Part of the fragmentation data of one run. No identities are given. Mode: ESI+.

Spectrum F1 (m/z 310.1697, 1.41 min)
strong (>30%): 251.0912
medium (5-30%): 91.0545 119.0483 147.0439 175.0392 207.0679
weak (<5%): 89.0385 116.0688 129.0335 130.0358 133.9550 134.0337 147.0797 148.0496 149.0244 157.0415 163.0392 164.0522 175.0807 176.0416 177.0552 178.0592 179.0653 192.0475 234.0567 236.0804 252.0922 310.1677

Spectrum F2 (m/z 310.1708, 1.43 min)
strong (>30%): 251.0916
medium (5-30%): 91.0539 119.0492 147.0449 164.0446 175.0393 207.0675 251.0580
weak (<5%): 102.0470 103.0530 118.0382 121.0283 131.0484 132.0201 132.0565 134.0365 148.0826 151.0435 157.0381 160.0139 162.0307 163.0344 179.0671 191.0721 192.0405 206.0562 252.0921 310.1664

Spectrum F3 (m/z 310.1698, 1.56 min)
strong (>30%): 251.0929
medium (5-30%): 91.0543 119.0498 147.0447 164.0485 175.0397 207.0656 252.0950
weak (<5%): 89.0395 101.0400 115.0538 117.0349 118.0428 131.0501 132.0224 134.0383 135.0428 136.0521 148.0463 149.0243 151.0433 157.0385 160.0213 163.0391 176.0417 179.0717 208.0705 236.0680

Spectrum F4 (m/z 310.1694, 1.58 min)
strong (>30%): 251.0918
medium (5-30%): 91.0547 119.0493 147.0450 175.0396 207.0664 252.0954
weak (<5%): 90.0467 115.0535 118.0398 132.0205 133.0291 135.0455 136.0521 145.0289 145.0662 146.0401 148.0508 149.0246 151.0394 157.0396 163.0409 164.0458 176.0441 179.0695 208.0724 236.0695 310.1672

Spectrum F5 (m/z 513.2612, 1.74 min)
strong (>30%): 85.0292 107.0883 153.1284
medium (5-30%): 73.0653 81.0673 97.0238 97.0681 119.0895 121.0652 135.1183 145.0499 146.0749 154.1272 163.0662 175.0092 234.9859 239.0463 251.0982 255.1257 255.1841 261.0847 261.1497 297.1940 301.9770 315.1883 341.1530 369.0370 461.7291

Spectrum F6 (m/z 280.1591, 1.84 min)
strong (>30%): 145.0294 177.0551 221.0802
medium (5-30%): 117.0346 134.0366 146.0333 149.0596
weak (<5%): 89.0359 93.0679 106.0453 118.0391 119.0509 144.9241 146.0943 177.0267 178.0577 206.0601 207.0611 221.8611 222.0866

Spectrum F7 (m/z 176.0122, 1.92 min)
strong (>30%): 86.0040 95.0095 104.0155 116.0053
medium (5-30%): 77.0019 77.9932 86.0882 87.9303 87.9981 96.0010 97.0087 99.0088 106.9999 107.9903 109.9937 119.9221 146.0064 152.9887 171.0032
weak (<5%): 87.0889 94.8686 104.0628 104.0916 118.0468

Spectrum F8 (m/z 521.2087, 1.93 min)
strong (>30%): 123.0446 131.0495 153.0205 163.0743
medium (5-30%): 103.0550 106.0719 133.0659 137.0609 139.0405 151.0378 161.0593 164.0788 273.0751 291.0847 444.1034
weak (<5%): 105.0360 105.0706 124.0504 125.0209 132.0499 138.0606 189.0473 210.1268 255.0626 256.1960 287.0588 344.0271 443.0871

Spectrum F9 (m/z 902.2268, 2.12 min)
strong (>30%): 123.0448 443.0957
medium (5-30%): 139.0384 151.0380 153.0173 273.0757 291.0850
weak (<5%): 124.0466 141.0490 147.0451 152.0427 153.0540 154.0218 162.0648 165.0452 171.0949 189.0410 205.0897 255.0679 267.8504 287.0569 292.0918 331.0744 444.1089 445.1045 822.2407

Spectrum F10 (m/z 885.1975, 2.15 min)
strong (>30%): 123.0438 139.0389
medium (5-30%): 124.0474 147.0471 151.0384 153.0197 273.0765 274.0752 291.0850 331.0836 332.0979 423.0615 442.2655 443.0987 444.0881 493.1383
weak (<5%): 71.0506 111.0452 152.0453 154.0244 163.0783 187.0743 190.0566 303.0555 305.0249 306.0692 427.0847 515.1273

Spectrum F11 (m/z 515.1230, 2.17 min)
strong (>30%): 515.1170
medium (5-30%): 353.0658 500.0882
weak (<5%): 117.0346 128.9819 131.0950 135.0462 145.0292 163.0358 187.1482 193.1205 205.1840 259.1111 267.0893 291.1458 338.0320 339.0425 349.1447 353.2192 370.0597 501.1023

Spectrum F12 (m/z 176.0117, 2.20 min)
strong (>30%): 95.0096
medium (5-30%): 74.9766 76.9986 77.9922 86.0056 86.9924 96.0053 104.0162 106.9996 116.0056 146.0110
weak (<5%): 72.9929 79.0195 85.9708 88.0003 106.8477 107.9915 108.0519 113.0215 125.0107 136.9572

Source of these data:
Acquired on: Maxis II HD Bruker q-TOF
Study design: A spectral library of natural product standards from the NIH NGC collection, analysed by untargeted LC-MS/MS in positive ionization mode. Each run is a pooled well of pure compounds from a 96-well plate, so there are no experimental groups to compare.
Material: 7-methoxy-8-(3-methylbut-2-enyl)chromen-2-one
Run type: standard
Title: NIH NGC Natural Products 2406 Standards analyzed by untargeted LC-MS/MS in positive ionization mode - part 1
Keywords: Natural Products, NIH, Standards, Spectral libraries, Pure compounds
